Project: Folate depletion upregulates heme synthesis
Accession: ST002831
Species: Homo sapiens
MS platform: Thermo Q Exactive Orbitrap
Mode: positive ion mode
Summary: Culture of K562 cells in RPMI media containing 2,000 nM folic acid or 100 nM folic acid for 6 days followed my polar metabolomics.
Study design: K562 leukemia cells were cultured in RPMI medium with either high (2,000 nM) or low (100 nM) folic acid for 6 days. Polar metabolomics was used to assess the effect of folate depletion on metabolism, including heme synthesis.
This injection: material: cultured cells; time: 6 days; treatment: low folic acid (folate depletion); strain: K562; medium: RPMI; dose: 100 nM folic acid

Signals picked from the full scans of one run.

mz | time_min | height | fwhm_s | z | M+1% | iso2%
768.588 | 1.65 | 1.6e6 | 15 | 1 | 57 | -
716.522 | 1.65 | 1.6e6 | 15 | - | - | -
856.584 | 1.65 | 1.6e6 | 11 | 1 | 48 | -
764.521 | 1.65 | 1.6e6 | 15 | 1 | 49 | -
778.537 | 1.65 | 1.6e6 | 15 | 1 | 68 | -
760.584 | 1.69 | 2.3e8 | 15 | 1 | 46 | 12
732.554 | 1.69 | 5.4e7 | 15 | 1 | 44 | -
758.569 | 1.69 | 4.7e7 | 15 | 1 | 47 | -
706.538 | 1.69 | 1.6e7 | 17 | 1 | 47 | 10
184.074 | 1.69 | 8.2e6 | 17 | 1 | 6 | -
746.569 | 1.69 | 7.7e6 | 17 | 1 | 51 | 18
814.631 | 1.69 | 6.8e6 | 17 | 1 | 41 | 15
746.605 | 1.69 | 6.4e6 | 17 | 1 | 45 | 13
149.023 | 1.69 | 5.5e6 | 13 | 1 | 9 | -
772.584 | 1.69 | 5.1e6 | 15 | 1 | 53 | -
730.538 | 1.69 | 5.0e6 | 15 | 1 | 46 | -
756.553 | 1.69 | 4.2e6 | 13 | 1 | 40 | -
704.523 | 1.69 | 4.1e6 | 17 | 1 | 33 | -
718.538 | 1.69 | 2.9e6 | 19 | 1 | 49 | -
718.574 | 1.69 | 2.8e6 | 15 | 1 | 45 | 26
81.394 | 1.69 | 2.2e6 | 15 | - | - | -
384.772 | 1.69 | 2.0e6 | 13 | - | - | -
678.506 | 1.69 | 2.0e6 | 15 | - | - | -
84.285 | 1.69 | 1.8e6 | 15 | - | - | -
754.537 | 1.69 | 1.8e6 | 15 | 1 | 49 | -
800.615 | 1.69 | 1.7e6 | 15 | 1 | 48 | 14
770.605 | 1.69 | 1.6e6 | 15 | 1 | 52 | -
720.552 | 1.69 | 1.6e6 | 17 | 1 | 56 | -
772.620 | 1.69 | 1.6e6 | 15 | 1 | 52 | -
703.575 | 1.72 | 1.2e7 | 19 | 1 | 43 | 11
84.507 | 1.72 | 5.3e6 | 11 | - | - | -
399.251 | 1.72 | 4.6e6 | 13 | 1 | 20 | -
811.665 | 1.72 | 1.8e6 | 19 | 1 | 47 | -
393.286 | 1.76 | 2.7e7 | 13 | 1 | 21 | 3
376.259 | 1.76 | 1.4e7 | 13 | 1 | 22 | 3
421.317 | 1.76 | 6.8e6 | 13 | 1 | 21 | -
449.349 | 1.76 | 4.6e6 | 17 | 1 | 27 | -
701.559 | 1.76 | 2.9e6 | 17 | 1 | 33 | -
304.175 | 1.79 | 1.8e6 | 11 | - | - | -
813.683 | 1.79 | 1.7e6 | 24 | - | - | -
524.372 | 1.83 | 6.2e6 | 17 | 1 | 30 | -
421.145 | 1.83 | 5.1e6 | 11 | 1 | 16 | -
84.620 | 1.83 | 3.4e6 | 17 | - | - | -
376.087 | 1.83 | 1.6e6 | 11 | - | - | -
522.356 | 1.87 | 3.8e6 | 17 | 1 | 30 | -
171.029 | 1.87 | 2.8e6 | 11 | - | - | -
347.097 | 1.87 | 1.6e6 | 11 | - | - | -
416.119 | 1.90 | 4.2e7 | 9 | 1 | 18 | 3
388.088 | 1.90 | 3.1e7 | 9 | 1 | 16 | 3
371.061 | 1.90 | 1.7e7 | 9 | 1 | 15 | -
496.340 | 1.90 | 7.5e6 | 17 | 1 | 27 | 5
302.087 | 1.90 | 5.5e6 | 11 | 1 | 15 | -
433.145 | 1.90 | 3.4e6 | 11 | - | - | -
320.098 | 1.90 | 2.3e6 | 11 | - | - | -
288.290 | 1.90 | 1.8e6 | 24 | - | - | -
303.071 | 1.90 | 1.7e6 | 11 | - | - | -
198.040 | 1.94 | 1.6e7 | 11 | 1 | 10 | -
217.107 | 1.94 | 8.2e6 | 11 | 1 | 10 | -
232.082 | 1.94 | 4.1e6 | 15 | - | - | -
202.071 | 1.94 | 3.8e6 | 11 | - | - | -
463.156 | 1.94 | 3.1e6 | 11 | 1 | 21 | -
365.156 | 1.94 | 3.0e6 | 11 | - | - | -
364.124 | 1.94 | 2.6e6 | 13 | 1 | 16 | -
400.088 | 1.94 | 2.3e6 | 11 | 1 | 17 | -
257.113 | 1.94 | 2.1e6 | 21 | - | - | -
113.060 | 1.94 | 2.1e6 | 17 | - | - | -
337.161 | 1.94 | 2.0e6 | 11 | - | - | -
356.098 | 1.94 | 1.9e6 | 19 | - | - | -
221.066 | 1.94 | 1.7e6 | 9 | - | - | -
248.077 | 1.97 | 5.9e7 | 11 | 1 | 10 | 2
225.087 | 1.97 | 8.9e6 | 11 | 1 | 10 | -
186.076 | 1.97 | 4.6e6 | 11 | - | - | -
256.045 | 1.97 | 3.7e6 | 11 | - | - | -
197.056 | 1.97 | 2.1e6 | 11 | - | - | -
133.050 | 1.97 | 2.1e6 | 11 | - | - | -
360.093 | 1.97 | 1.9e6 | 13 | - | - | -
128.034 | 2.01 | 3.8e7 | 9 | 1 | 5 | -
188.056 | 2.01 | 3.0e7 | 9 | 1 | 7 | -
320.134 | 2.01 | 1.4e7 | 11 | 1 | 14 | -
293.134 | 2.01 | 1.1e7 | 11 | 1 | 14 | -
100.039 | 2.01 | 5.8e6 | 9 | - | - | -
292.103 | 2.01 | 3.2e6 | 15 | - | - | -
151.003 | 2.01 | 2.8e6 | 11 | - | - | -
262.092 | 2.01 | 2.3e6 | 32 | - | - | -
176.092 | 2.01 | 2.0e6 | 13 | - | - | -
401.119 | 2.01 | 2.0e6 | 13 | - | - | -
243.050 | 2.05 | 3.8e7 | 9 | 1 | 12 | -
283.056 | 2.05 | 1.9e7 | 11 | 1 | 10 | -
211.024 | 2.05 | 1.7e7 | 9 | 1 | 10 | -
183.029 | 2.05 | 7.5e6 | 9 | - | - | -
190.071 | 2.05 | 5.5e6 | 11 | - | - | -
275.076 | 2.05 | 5.3e6 | 11 | - | - | -
288.108 | 2.05 | 4.5e6 | 11 | - | - | -
176.056 | 2.05 | 2.9e6 | 9 | - | - | -
276.072 | 2.05 | 2.6e6 | 11 | - | - | -
296.098 | 2.05 | 2.6e6 | 11 | - | - | -
199.060 | 2.05 | 2.4e6 | 9 | - | - | -
270.061 | 2.05 | 2.2e6 | 28 | - | - | -
296.134 | 2.05 | 2.1e6 | 9 | - | - | -
233.066 | 2.05 | 2.1e6 | 11 | - | - | -
251.076 | 2.05 | 1.9e6 | 13 | - | - | -
159.029 | 2.05 | 1.7e6 | 9 | - | - | -
324.129 | 2.05 | 1.7e6 | 11 | - | - | -
227.067 | 2.05 | 1.7e6 | 11 | - | - | -
309.127 | 2.08 | 1.5e7 | 11 | 1 | 16 | 4
272.077 | 2.08 | 1.4e7 | 9 | 1 | 10 | -
254.066 | 2.08 | 1.3e7 | 9 | 1 | 11 | -
234.097 | 2.08 | 7.8e6 | 11 | 1 | 10 | -
240.050 | 2.08 | 6.9e6 | 11 | - | - | -
222.040 | 2.08 | 4.4e6 | 9 | - | - | -
239.103 | 2.08 | 3.3e6 | 11 | - | - | -
182.045 | 2.08 | 2.6e6 | 11 | - | - | -
158.045 | 2.08 | 2.4e6 | 15 | - | - | -
294.082 | 2.08 | 2.2e6 | 11 | - | - | -
226.180 | 2.08 | 2.2e6 | 9 | - | - | -
317.134 | 2.08 | 2.1e6 | 9 | - | - | -
216.087 | 2.08 | 2.0e6 | 32 | - | - | -
362.108 | 2.08 | 1.9e6 | 19 | - | - | -
289.103 | 2.08 | 1.7e6 | 19 | - | - | -
229.035 | 2.12 | 2.5e7 | 11 | 1 | 11 | -
196.061 | 2.12 | 5.4e6 | 13 | - | - | -
168.029 | 2.12 | 3.9e6 | 11 | - | - | -
278.087 | 2.12 | 3.2e6 | 19 | - | - | -
136.003 | 2.12 | 2.5e6 | 11 | - | - | -
206.103 | 2.12 | 2.3e6 | 13 | - | - | -
197.008 | 2.12 | 2.2e6 | 9 | - | - | -
318.118 | 2.12 | 1.9e6 | 13 | - | - | -
237.060 | 2.12 | 1.8e6 | 9 | - | - | -
153.018 | 2.12 | 1.7e6 | 11 | - | - | -
141.018 | 2.12 | 1.6e6 | 11 | - | - | -
230.066 | 2.15 | 4.2e8 | 11 | 1 | 10 | 1
162.076 | 2.15 | 6.4e7 | 11 | 1 | 6 | -
256.082 | 2.15 | 2.1e7 | 9 | 1 | 11 | -
102.055 | 2.15 | 1.1e7 | 11 | - | - | -
170.045 | 2.15 | 1.1e7 | 21 | 1 | 7 | -
306.118 | 2.15 | 1.0e7 | 13 | 1 | 13 | 2
250.092 | 2.15 | 9.7e6 | 11 | 1 | 9 | 4
261.061 | 2.15 | 8.4e6 | 13 | 1 | 12 | -
192.087 | 2.15 | 5.2e6 | 11 | - | - | -
197.092 | 2.15 | 3.5e6 | 11 | - | - | -
110.024 | 2.15 | 3.3e6 | 11 | - | - | -
167.045 | 2.15 | 3.2e6 | 11 | - | - | -
169.097 | 2.15 | 2.8e6 | 13 | - | - | -
252.048 | 2.15 | 2.7e6 | 11 | - | - | -
275.124 | 2.15 | 2.0e6 | 13 | - | - | -
231.064 | 2.15 | 1.8e6 | 11 | - | - | -
218.066 | 2.19 | 4.7e7 | 11 | 1 | 9 | -
312.071 | 2.19 | 1.5e7 | 11 | 1 | 13 | -
243.098 | 2.19 | 9.6e6 | 11 | 1 | 13 | -
332.098 | 2.19 | 8.3e6 | 13 | 1 | 12 | -
130.050 | 2.19 | 8.0e6 | 9 | - | - | -
281.134 | 2.19 | 6.8e6 | 11 | - | - | -
142.050 | 2.19 | 6.0e6 | 11 | - | - | -
186.040 | 2.19 | 4.4e6 | 11 | - | - | -
206.066 | 2.19 | 3.8e6 | 11 | - | - | -
200.092 | 2.19 | 2.9e6 | 11 | - | - | -
232.045 | 2.19 | 2.4e6 | 9 | - | - | -
160.061 | 2.19 | 2.1e6 | 11 | - | - | -
286.092 | 2.19 | 1.6e6 | 17 | - | - | -
183.077 | 2.22 | 4.2e7 | 9 | 1 | 8 | -
259.045 | 2.22 | 7.8e6 | 9 | 1 | 12 | -
227.019 | 2.22 | 5.8e6 | 9 | - | - | -
187.072 | 2.22 | 5.3e6 | 11 | - | - | -
155.045 | 2.22 | 4.8e6 | 11 | - | - | -
199.108 | 2.22 | 4.4e6 | 24 | - | - | -
336.129 | 2.22 | 3.4e6 | 11 | - | - | -
304.103 | 2.22 | 3.0e6 | 13 | - | - | -
242.102 | 2.22 | 2.5e6 | 9 | - | - | -
329.087 | 2.22 | 2.4e6 | 11 | - | - | -
200.056 | 2.22 | 2.2e6 | 30 | - | - | -
300.071 | 2.22 | 2.1e6 | 26 | - | - | -
298.092 | 2.22 | 2.0e6 | 21 | - | - | -
204.087 | 2.22 | 1.8e6 | 19 | - | - | -
180.102 | 2.22 | 1.6e6 | 9 | - | - | -
358.077 | 2.26 | 3.8e7 | 11 | 1 | 15 | 3
222.097 | 2.26 | 3.1e7 | 9 | 1 | 8 | -
260.077 | 2.26 | 1.6e7 | 11 | 1 | 11 | -
238.092 | 2.26 | 1.5e7 | 11 | 1 | 8 | 3
212.056 | 2.26 | 4.9e6 | 30 | 1 | 11 | -
201.040 | 2.26 | 4.7e6 | 11 | - | - | -
221.066 | 2.26 | 4.5e6 | 15 | 1 | 9 | -
274.092 | 2.26 | 4.3e6 | 21 | - | - | -
220.082 | 2.26 | 3.7e6 | 28 | - | - | -
342.119 | 2.26 | 3.2e6 | 11 | - | - | -
155.082 | 2.26 | 2.5e6 | 17 | - | - | -
239.149 | 2.26 | 2.5e6 | 9 | - | - | -
528.181 | 2.26 | 2.5e6 | 9 | - | - | -
264.108 | 2.26 | 2.3e6 | 13 | - | - | -
236.077 | 2.26 | 2.1e6 | 19 | - | - | -
115.039 | 2.26 | 2.0e6 | 11 | - | - | -
362.072 | 2.26 | 1.8e6 | 9 | - | - | -
273.108 | 2.26 | 1.7e6 | 17 | - | - | -
353.117 | 2.26 | 1.7e6 | 6 | - | - | -
290.087 | 2.26 | 1.7e6 | 56 | - | - | -
203.055 | 2.30 | 6.0e7 | 13 | 1 | 9 | 1
185.092 | 2.30 | 2.5e7 | 13 | 1 | 9 | -
244.082 | 2.30 | 1.7e7 | 13 | 1 | 10 | -
185.056 | 2.30 | 9.3e6 | 13 | - | - | -
175.060 | 2.30 | 6.2e6 | 13 | - | - | -
213.087 | 2.30 | 5.6e6 | 15 | 1 | 12 | -
169.061 | 2.30 | 4.3e6 | 15 | - | - | -
266.123 | 2.30 | 2.8e6 | 13 | - | - | -
211.072 | 2.30 | 2.2e6 | 34 | - | - | -
258.097 | 2.30 | 1.8e6 | 24 | - | - | -
305.050 | 2.33 | 2.3e7 | 13 | 1 | 11 | 3
350.108 | 2.33 | 1.9e7 | 15 | 1 | 14 | -
143.034 | 2.33 | 1.4e7 | 15 | 1 | 7 | -
287.040 | 2.33 | 8.9e6 | 13 | 1 | 13 | -
327.032 | 2.33 | 4.2e6 | 13 | 1 | 11 | -
331.114 | 2.33 | 2.4e6 | 17 | - | - | -
302.123 | 2.33 | 1.6e6 | 24 | - | - | -
171.029 | 2.37 | 2.9e7 | 15 | 1 | 7 | -
214.071 | 2.37 | 5.8e6 | 24 | 1 | 10 | -
195.123 | 2.37 | 3.8e6 | 13 | 1 | 9 | -
111.008 | 2.37 | 3.6e6 | 15 | - | - | -
248.113 | 2.37 | 2.6e6 | 15 | - | - | -
83.013 | 2.37 | 1.7e6 | 13 | - | - | -
242.066 | 2.40 | 1.8e7 | 21 | 1 | 11 | -
215.066 | 2.40 | 4.9e6 | 13 | - | - | -
283.092 | 2.40 | 4.7e6 | 21 | 1 | 13 | -
225.040 | 2.40 | 2.0e6 | 24 | - | - | -
184.061 | 2.40 | 1.9e6 | 64 | - | - | -
141.066 | 2.44 | 3.5e7 | 11 | 1 | 6 | -
109.040 | 2.44 | 1.9e7 | 11 | 1 | 4 | -
226.071 | 2.44 | 7.0e6 | 19 | 1 | 12 | -
139.087 | 2.44 | 6.9e6 | 13 | 1 | 7 | -
157.097 | 2.44 | 2.7e6 | 15 | - | - | -
208.061 | 2.44 | 1.8e6 | 19 | - | - | -
148.077 | 2.44 | 1.7e6 | 13 | - | - | -
199.072 | 2.48 | 5.6e7 | 13 | 1 | 9 | -
181.061 | 2.48 | 4.2e6 | 15 | 1 | 8 | -
167.082 | 2.48 | 2.4e6 | 15 | - | - | -
127.087 | 2.51 | 1.7e7 | 11 | 1 | 6 | -
272.077 | 2.51 | 1.6e7 | 17 | 1 | 13 | -
198.076 | 2.51 | 4.2e6 | 19 | - | - | -
204.051 | 2.51 | 2.1e6 | 15 | - | - | -
320.098 | 2.51 | 2.0e6 | 24 | 1 | 11 | -
172.061 | 2.51 | 1.8e6 | 32 | - | - | -
104.071 | 2.55 | 1.3e7 | 11 | 1 | 5 | -
246.097 | 2.55 | 9.2e6 | 15 | 1 | 11 | -
112.039 | 2.55 | 3.2e6 | 11 | - | - | -
144.066 | 2.55 | 2.1e6 | 13 | - | - | -
332.331 | 2.55 | 2.1e6 | 49 | 1 | 27 | -
231.044 | 2.58 | 3.5e6 | 19 | 1 | 9 | -
249.061 | 2.58 | 2.2e6 | 13 | - | - | -
125.071 | 2.62 | 1.3e7 | 15 | 1 | 8 | -
215.103 | 2.62 | 6.1e6 | 21 | 1 | 10 | -
277.055 | 2.62 | 5.2e6 | 13 | 1 | 12 | -
259.045 | 2.62 | 5.2e6 | 17 | 1 | 11 | -
74.097 | 2.62 | 5.0e6 | 82 | - | - | -
227.019 | 2.62 | 3.6e6 | 15 | 1 | 10 | -
376.124 | 2.62 | 2.9e6 | 15 | 1 | 17 | -
252.108 | 2.62 | 2.8e6 | 21 | - | - | -
114.055 | 2.62 | 2.8e6 | 13 | - | - | -
331.066 | 2.62 | 2.6e6 | 13 | 1 | 16 | -
107.061 | 2.62 | 2.4e6 | 15 | - | - | -
348.093 | 2.62 | 2.2e6 | 19 | 1 | 16 | -
322.113 | 2.62 | 2.1e6 | 19 | - | - | -
127.050 | 2.65 | 1.8e8 | 13 | 1 | 6 | -
95.024 | 2.65 | 4.1e7 | 13 | 1 | 4 | -
229.118 | 2.65 | 1.2e7 | 17 | 1 | 13 | -
113.035 | 2.65 | 1.1e7 | 13 | 1 | 4 | -
248.077 | 2.65 | 2.9e6 | 17 | - | - | -
224.077 | 2.69 | 2.0e7 | 19 | 1 | 7 | -
207.050 | 2.69 | 1.9e7 | 19 | 1 | 8 | 2
189.040 | 2.69 | 1.8e7 | 19 | 1 | 7 | 2
161.045 | 2.69 | 1.6e7 | 19 | 1 | 7 | -
228.087 | 2.69 | 5.6e6 | 21 | - | - | -
101.023 | 2.69 | 5.6e6 | 19 | - | - | -
151.097 | 2.69 | 3.1e6 | 13 | - | - | -
215.019 | 2.69 | 2.9e6 | 15 | 1 | 9 | -
201.040 | 2.69 | 2.3e6 | 17 | - | - | -
133.050 | 2.69 | 2.0e6 | 19 | - | - | -
197.092 | 2.69 | 1.9e6 | 32 | - | - | -
229.034 | 2.72 | 9.0e7 | 15 | 1 | 8 | 1
247.045 | 2.72 | 4.5e7 | 15 | 1 | 10 | 2
171.077 | 2.72 | 3.0e7 | 13 | 1 | 8 | 2
269.027 | 2.72 | 1.2e7 | 15 | 1 | 11 | -
292.103 | 2.72 | 8.4e6 | 19 | 1 | 13 | 3
197.008 | 2.72 | 7.8e6 | 15 | 1 | 9 | -
194.082 | 2.72 | 7.2e6 | 21 | 1 | 13 | -
264.071 | 2.72 | 4.0e6 | 15 | 1 | 11 | -
345.093 | 2.72 | 3.8e6 | 15 | 1 | 14 | -
153.018 | 2.72 | 3.4e6 | 17 | - | - | -
141.018 | 2.72 | 3.2e6 | 15 | - | - | -
169.013 | 2.72 | 2.6e6 | 15 | - | - | -
234.061 | 2.72 | 2.5e6 | 15 | - | - | -
328.066 | 2.72 | 2.3e6 | 19 | 1 | 17 | -
251.016 | 2.72 | 1.8e6 | 17 | - | - | -
373.124 | 2.72 | 1.8e6 | 21 | - | - | -
184.024 | 2.76 | 1.3e7 | 17 | 1 | 8 | -
155.118 | 2.76 | 4.0e6 | 15 | 1 | 10 | -
266.087 | 2.76 | 2.7e6 | 26 | - | - | -
298.097 | 2.76 | 2.0e6 | 15 | - | - | -
325.103 | 2.76 | 1.6e6 | 24 | 1 | 29 | -
191.055 | 2.76 | 1.6e6 | 13 | - | - | -
229.082 | 2.80 | 4.7e6 | 21 | 1 | 9 | -
216.050 | 2.80 | 2.9e6 | 17 | - | - | -
228.051 | 2.80 | 2.4e6 | 17 | 1 | 10 | -
217.107 | 2.80 | 1.9e6 | 19 | - | - | -
169.097 | 2.83 | 2.3e7 | 13 | 1 | 8 | -
227.055 | 2.83 | 1.7e7 | 17 | 1 | 11 | 1
224.056 | 2.83 | 8.3e6 | 19 | 1 | 10 | -
256.082 | 2.83 | 5.5e6 | 17 | 1 | 10 | -
209.045 | 2.83 | 5.4e6 | 17 | 1 | 10 | -
281.063 | 2.83 | 4.2e6 | 15 | 1 | 11 | -
167.034 | 2.83 | 3.1e6 | 15 | - | - | -
225.087 | 2.83 | 2.7e6 | 15 | 1 | 13 | -
241.071 | 2.83 | 2.6e6 | 17 | - | - | -
111.055 | 2.83 | 2.4e6 | 13 | - | - | -
222.061 | 2.83 | 2.1e6 | 13 | - | - | -
225.064 | 2.83 | 1.9e6 | 17 | - | - | -
154.050 | 2.83 | 1.6e6 | 15 | - | - | -
155.082 | 2.87 | 5.7e7 | 9 | - | - | -
141.114 | 2.87 | 7.9e6 | 17 | 1 | 6 | -
244.082 | 2.87 | 5.8e6 | 17 | 1 | 10 | -
311.135 | 2.87 | 4.2e6 | 13 | 1 | 14 | -
304.139 | 2.87 | 2.3e6 | 15 | 1 | 14 | -
215.066 | 2.87 | 1.8e6 | 17 | - | - | -
266.104 | 2.87 | 1.7e6 | 9 | - | - | -
159.029 | 2.90 | 4.5e6 | 6 | - | - | -
83.060 | 2.94 | 3.1e7 | 13 | 1 | 5 | -
157.061 | 2.94 | 1.2e7 | 17 | 1 | 7 | -
137.071 | 2.94 | 1.2e7 | 15 | 1 | 8 | -
142.061 | 2.94 | 5.1e6 | 11 | - | - | -
187.054 | 2.94 | 4.0e6 | 15 | - | - | -
110.035 | 2.94 | 3.8e6 | 11 | - | - | -
134.081 | 2.94 | 2.9e6 | 15 | - | - | -
174.040 | 2.94 | 2.2e6 | 15 | - | - | -
125.035 | 2.94 | 2.1e6 | 17 | - | - | -
114.019 | 2.94 | 2.0e6 | 13 | - | - | -
156.085 | 2.97 | 6.2e6 | 15 | - | - | -
169.061 | 2.97 | 4.3e6 | 19 | 1 | 8 | -
275.040 | 2.97 | 3.5e6 | 21 | 1 | 10 | -
196.061 | 3.01 | 1.8e6 | 17 | - | - | -
123.055 | 3.05 | 1.8e7 | 22 | 1 | 6 | -
90.055 | 3.05 | 1.2e7 | 15 | 1 | 3 | -
245.113 | 3.05 | 8.0e6 | 17 | 1 | 11 | -
139.050 | 3.05 | 6.1e6 | 13 | 1 | 5 | -
148.097 | 3.05 | 4.2e6 | 13 | 1 | 7 | -
291.119 | 3.08 | 1.2e7 | 26 | 1 | 10 | 1
141.102 | 3.08 | 8.9e6 | 11 | 1 | 8 | -
176.056 | 3.08 | 8.8e6 | 15 | 1 | 6 | 15
355.064 | 3.08 | 4.3e6 | 15 | 1 | 19 | -
130.050 | 3.08 | 4.0e6 | 15 | - | - | -
246.170 | 3.08 | 3.6e6 | 15 | 1 | 11 | -
204.087 | 3.08 | 1.7e6 | 30 | - | - | -
134.045 | 3.12 | 6.4e6 | 13 | 1 | 4 | -
188.092 | 3.12 | 2.6e6 | 17 | 1 | 10 | -
178.071 | 3.12 | 1.8e6 | 15 | - | - | -
120.066 | 3.15 | 1.8e7 | 17 | 1 | 5 | -
286.092 | 3.15 | 1.4e7 | 17 | 1 | 12 | -
103.047 | 3.15 | 3.6e6 | 11 | - | - | -
292.106 | 3.15 | 3.6e6 | 15 | 1 | 6 | -
222.097 | 3.15 | 1.8e6 | 19 | - | - | -
97.040 | 3.15 | 1.7e6 | 11 | - | - | -
192.087 | 3.19 | 3.3e7 | 13 | 1 | 8 | -
102.055 | 3.19 | 4.1e6 | 15 | 1 | 4 | -
216.087 | 3.19 | 2.0e6 | 26 | - | - | -
261.061 | 3.19 | 1.8e6 | 13 | 1 | 12 | -
141.066 | 3.23 | 3.0e7 | 11 | 1 | 7 | -
143.082 | 3.23 | 2.4e6 | 13 | - | - | -
172.061 | 3.23 | 1.8e6 | 26 | - | - | -
187.024 | 3.23 | 1.8e6 | 13 | - | - | -
198.076 | 3.23 | 1.8e6 | 15 | - | - | -
259.093 | 3.23 | 1.7e6 | 19 | 1 | 14 | -
187.072 | 3.26 | 1.1e7 | 13 | 1 | 9 | -
234.097 | 3.26 | 6.3e6 | 24 | 1 | 10 | -
201.087 | 3.26 | 3.4e6 | 17 | 1 | 10 | -
185.056 | 3.30 | 4.7e6 | 19 | 1 | 8 | 7
173.056 | 3.30 | 1.8e6 | 13 | - | - | -
272.060 | 3.37 | 2.5e6 | 17 | - | - | -
354.157 | 3.40 | 2.5e7 | 15 | 1 | 13 | 3
309.099 | 3.40 | 1.6e7 | 13 | 1 | 13 | -
353.160 | 3.40 | 6.2e6 | 15 | - | - | -
291.088 | 3.40 | 5.7e6 | 13 | 1 | 14 | -
308.102 | 3.40 | 3.9e6 | 12 | - | - | -
137.071 | 3.40 | 3.5e6 | 15 | - | - | -
315.071 | 3.40 | 3.5e6 | 15 | 1 | 16 | -
331.081 | 3.40 | 3.1e6 | 15 | 1 | 11 | -
139.087 | 3.40 | 2.9e6 | 15 | - | - | -
277.073 | 3.40 | 2.6e6 | 13 | 1 | 13 | -
484.164 | 3.40 | 2.2e6 | 13 | 1 | 21 | -
171.029 | 3.40 | 2.2e6 | 17 | - | - | -
430.099 | 3.40 | 1.7e6 | 15 | 1 | 19 | -
200.056 | 3.40 | 1.6e6 | 21 | - | - | -
326.125 | 3.44 | 7.0e7 | 13 | 1 | 11 | 2
325.129 | 3.44 | 1.7e7 | 13 | - | - | -
203.067 | 3.44 | 8.2e6 | 17 | 1 | 9 | 3
151.060 | 3.44 | 4.0e6 | 13 | 1 | 7 | -
133.050 | 3.44 | 4.0e6 | 11 | 1 | 8 | -
248.124 | 3.44 | 3.1e6 | 19 | - | - | -
225.040 | 3.44 | 3.0e6 | 17 | 1 | 12 | -
232.082 | 3.44 | 2.5e6 | 19 | 1 | 10 | -
121.076 | 3.44 | 2.4e6 | 21 | - | - | -
243.050 | 3.44 | 2.4e6 | 17 | 1 | 12 | -
173.042 | 3.44 | 1.9e6 | 15 | - | - | -
185.082 | 3.44 | 1.7e6 | 17 | - | - | -
343.131 | 3.48 | 4.6e7 | 15 | 1 | 14 | 2
207.074 | 3.48 | 1.7e7 | 15 | 1 | 7 | -
